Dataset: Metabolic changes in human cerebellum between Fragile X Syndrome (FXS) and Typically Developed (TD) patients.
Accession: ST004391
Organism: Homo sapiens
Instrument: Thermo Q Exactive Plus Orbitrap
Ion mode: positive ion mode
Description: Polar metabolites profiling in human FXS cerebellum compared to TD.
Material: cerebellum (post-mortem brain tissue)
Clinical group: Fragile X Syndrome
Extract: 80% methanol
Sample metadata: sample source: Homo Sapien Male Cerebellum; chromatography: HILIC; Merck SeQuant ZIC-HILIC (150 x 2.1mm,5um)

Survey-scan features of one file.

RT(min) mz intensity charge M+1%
10.56 107.049 2.2e4 - -
10.56 286.212 1.8e4 - -
10.58 766.852 7.3e4 - -
10.58 830.673 5.6e4 - -
10.58 171.142 3.3e4 - -
10.58 222.149 2.4e4 - -
10.58 156.984 1.6e4 - -
10.60 141.091 3.2e4 - -
10.60 168.102 2.7e4 - -
10.60 251.200 2.0e4 - -
10.60 186.197 2.0e4 - -
10.60 209.154 1.8e4 - -
10.63 261.037 1.0e5 - -
10.63 766.930 5.9e4 - -
10.63 134.081 3.8e4 - -
10.63 120.066 2.6e4 - -
10.63 230.248 2.5e4 - -
10.63 155.047 2.2e4 - -
10.65 766.543 4.4e4 - -
10.65 262.092 3.6e4 - -
10.65 711.791 3.2e4 - -
10.65 141.102 2.9e4 - -
10.65 283.019 2.4e4 - -
10.65 187.096 2.3e4 - -
10.65 663.452 2.3e4 - -
10.65 216.160 2.2e4 - -
10.65 753.518 1.9e4 - -
10.68 610.184 2.4e4 - -
10.68 126.078 2.4e4 - -
10.68 194.154 2.0e4 - -
10.68 305.001 2.0e4 - -
10.68 141.051 2.0e4 - -
10.68 262.970 2.0e4 - -
10.70 830.506 3.8e4 - -
10.70 87.045 2.7e4 - -
10.70 202.144 2.7e4 - -
10.70 188.107 1.8e4 - -
10.70 239.128 1.7e4 - -
10.70 212.109 1.7e4 - -
10.73 216.878 4.5e4 - -
10.73 152.071 3.0e4 - -
10.73 136.912 2.9e4 - -
10.73 183.102 2.9e4 - -
10.73 164.136 2.8e4 - -
10.73 119.090 2.8e4 - -
10.73 143.118 2.4e4 - -
10.73 561.474 2.3e4 - -
10.73 198.185 2.1e4 - -
10.73 136.076 1.9e4 - -
10.73 272.222 1.9e4 - -
10.75 258.911 2.7e4 - -
10.75 171.100 2.5e4 - -
10.75 180.138 2.3e4 - -
10.75 115.095 1.9e4 - -
10.77 664.539 7.2e4 - -
10.77 136.112 2.7e4 - -
10.77 155.920 2.6e4 - -
10.77 220.894 2.3e4 - -
10.77 197.165 1.9e4 - -
10.80 712.293 3.3e4 - -
10.80 184.889 3.0e4 - -
10.80 173.165 2.3e4 - -
10.80 154.123 1.9e4 - -
10.82 155.107 2.9e4 - -
10.82 171.157 2.5e4 - -
10.82 174.007 2.4e4 - -
10.82 139.075 2.0e4 - -
10.82 213.123 2.0e4 - -
10.82 156.984 1.7e4 - -
10.85 766.466 5.5e4 - -
10.85 134.081 4.5e4 - -
10.85 124.076 2.6e4 - -
10.85 114.055 2.3e4 - -
10.85 166.123 2.2e4 - -
10.85 200.863 2.1e4 - -
10.85 137.025 2.0e4 - -
10.85 157.984 1.5e4 - -
10.87 175.131 3.8e4 - -
10.87 89.073 3.3e4 - -
10.87 238.936 2.9e4 - -
10.87 200.201 2.5e4 - -
10.87 198.149 1.7e4 - -
10.90 830.673 4.7e4 - -
10.90 274.274 3.5e4 - -
10.90 249.929 2.4e4 - -
10.90 166.065 2.1e4 - -
10.90 181.122 2.0e4 - -
10.90 173.156 1.5e4 - -
10.92 767.005 3.1e4 - -
10.95 664.672 3.7e4 - -
10.95 168.123 3.5e4 - -
10.95 664.874 3.3e4 - -
10.95 342.139 2.2e4 - -
10.97 766.622 8.4e4 - -
10.97 149.096 2.4e4 - -
10.97 258.170 2.2e4 - -
10.97 212.109 2.1e4 - -
10.97 120.102 1.9e4 - -
10.99 766.853 8.0e4 - -
10.99 263.087 6.4e4 - -
10.99 712.221 5.9e4 - -
10.99 152.107 2.8e4 - -
10.99 796.539 2.4e4 - -
10.99 141.051 2.0e4 - -
10.99 271.227 1.9e4 - -
10.99 222.149 1.8e4 - -
11.02 86.097 6.4e4 - -
11.02 830.506 5.6e4 - -
11.02 712.364 3.2e4 - -
11.02 114.105 2.3e4 - -
11.04 88.078 9.1e4 - -
11.04 88.080 3.4e4 - -
11.04 285.181 2.4e4 - -
11.04 221.928 2.2e4 - -
11.04 388.181 1.9e4 - -
11.04 336.310 1.8e4 - -
11.07 164.921 6.8e4 - -
11.07 180.894 3.4e4 - -
11.07 279.969 3.3e4 - -
11.07 664.806 3.3e4 - -
11.07 219.174 2.9e4 - -
11.07 182.190 2.6e4 - -
11.09 142.939 9.5e4 - -
11.09 766.697 8.4e4 - -
11.09 277.974 7.7e4 - -
11.09 712.148 6.0e4 - -
11.09 236.947 5.6e4 - -
11.09 166.014 5.4e4 - -
11.09 258.929 5.2e4 - -
11.09 237.945 3.0e4 - -
11.09 238.943 2.8e4 - -
11.09 210.197 2.4e4 - -
11.12 249.072 4.4e4 - -
11.12 88.079 4.1e4 - -
11.12 309.041 3.1e4 - -
11.12 189.090 2.6e4 - -
11.12 260.925 2.4e4 - -
11.12 234.929 2.4e4 - -
11.12 227.164 2.1e4 - -
11.14 711.863 6.3e4 - -
11.14 711.790 3.1e4 - -
11.14 158.913 2.9e4 - -
11.14 136.112 2.7e4 - -
11.14 256.175 2.2e4 - -
11.14 126.066 2.0e4 - -
11.17 160.108 6.0e4 - -
11.17 181.122 2.1e4 - -
11.19 212.106 5.6e4 - -
11.19 208.133 2.8e4 - -
11.19 142.098 2.3e4 - -
11.19 444.031 2.3e4 - -
11.21 134.081 3.8e4 - -
11.21 684.202 2.7e4 - -
11.21 190.050 2.3e4 - -
11.21 81.070 2.2e4 - -
11.21 202.144 2.2e4 - -
11.24 187.108 2.0e4 - -
11.26 766.776 7.3e4 - -
11.26 798.806 5.5e4 - -
11.26 855.790 3.3e4 - -
11.26 182.009 2.3e4 - -
11.26 162.113 1.7e4 - -
11.29 189.160 1.1e5 - -
11.29 128.144 1.9e4 - -
11.31 149.096 2.2e4 - -
11.31 663.454 2.1e4 - -
11.31 83.050 2.1e4 - -
11.31 224.881 1.9e4 - -
11.31 680.479 1.7e4 - -
11.34 830.422 5.6e4 - -
11.34 709.790 4.6e4 - -
11.34 308.007 2.9e4 - -
11.36 856.076 3.4e4 - -
11.36 249.929 3.0e4 - -
11.36 107.049 2.5e4 - -
11.36 183.102 2.3e4 - -
11.36 230.911 2.1e4 - -
11.36 158.922 2.0e4 - -
11.36 96.064 1.9e4 - -
11.36 213.148 1.9e4 - -
11.38 134.081 3.9e4 - -
11.38 141.051 2.5e4 - -
11.38 166.086 2.3e4 - -
11.41 140.996 2.7e4 - -
11.41 418.379 2.1e4 - -
11.41 166.046 1.9e4 - -
11.43 988.817 1.2e5 - -
11.43 114.105 2.3e4 - -
11.43 185.128 2.2e4 - -
11.43 249.893 2.2e4 - -
11.46 988.643 1.3e5 - -
11.46 988.583 1.1e5 - -
11.46 933.942 5.5e4 - -
11.46 124.041 5.4e4 - -
11.46 712.078 5.1e4 - -
11.46 767.006 4.6e4 - -
11.46 97.040 2.3e4 - -
11.46 157.097 2.1e4 - -
11.46 216.159 1.8e4 - -
11.48 988.526 1.1e5 - -
